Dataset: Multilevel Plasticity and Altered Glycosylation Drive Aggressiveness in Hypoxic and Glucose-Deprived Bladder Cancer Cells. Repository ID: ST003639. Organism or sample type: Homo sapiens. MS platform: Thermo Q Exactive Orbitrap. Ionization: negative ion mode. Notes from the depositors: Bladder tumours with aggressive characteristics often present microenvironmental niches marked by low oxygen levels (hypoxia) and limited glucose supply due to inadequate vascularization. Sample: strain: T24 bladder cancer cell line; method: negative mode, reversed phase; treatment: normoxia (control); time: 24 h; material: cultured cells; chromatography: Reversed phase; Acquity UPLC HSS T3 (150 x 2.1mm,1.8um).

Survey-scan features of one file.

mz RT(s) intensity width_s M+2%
305.8180 69 9.1e4 10 -
221.8259 69 8.8e4 9 -
225.8289 69 7.7e4 12 -
212.8573 69 7.0e4 9 -
305.9189 69 6.8e4 10 -
316.8756 69 6.7e4 9 -
211.8311 71 4.1e5 12 -
231.8637 71 4.1e5 14 -
181.9471 71 3.0e5 20 -
206.8397 71 2.6e5 12 -
143.8832 71 2.5e5 12 -
208.8369 71 2.4e5 12 -
191.8676 71 2.4e5 10 -
216.8991 71 2.3e5 15 -
140.9174 71 1.5e5 15 -
215.9051 71 1.3e5 12 -
175.8493 71 1.1e5 12 -
159.8545 71 1.1e5 10 -
238.8811 71 1.1e5 14 -
156.9485 71 9.4e4 56 -
123.0080 71 8.6e4 9 -
299.8515 71 8.5e4 8 -
210.8342 71 7.7e4 9 -
254.9272 71 7.5e4 8 -
322.8417 71 6.1e4 6 -
165.0404 71 5.1e4 5 -
219.8458 72 7.2e5 13 -
197.8004 72 2.4e5 5 -
213.8969 72 2.0e5 10 -
254.8539 72 1.9e5 14 -
169.9072 72 1.9e5 13 -
197.7359 72 1.8e5 9 -
195.7399 72 1.4e5 10 -
248.9104 72 1.0e5 6 -
160.7889 72 9.8e4 9 -
155.8673 72 9.7e4 22 -
205.8298 72 9.3e4 9 -
162.7849 72 9.1e4 9 -
277.7705 72 8.0e4 6 -
222.8861 72 7.5e4 12 -
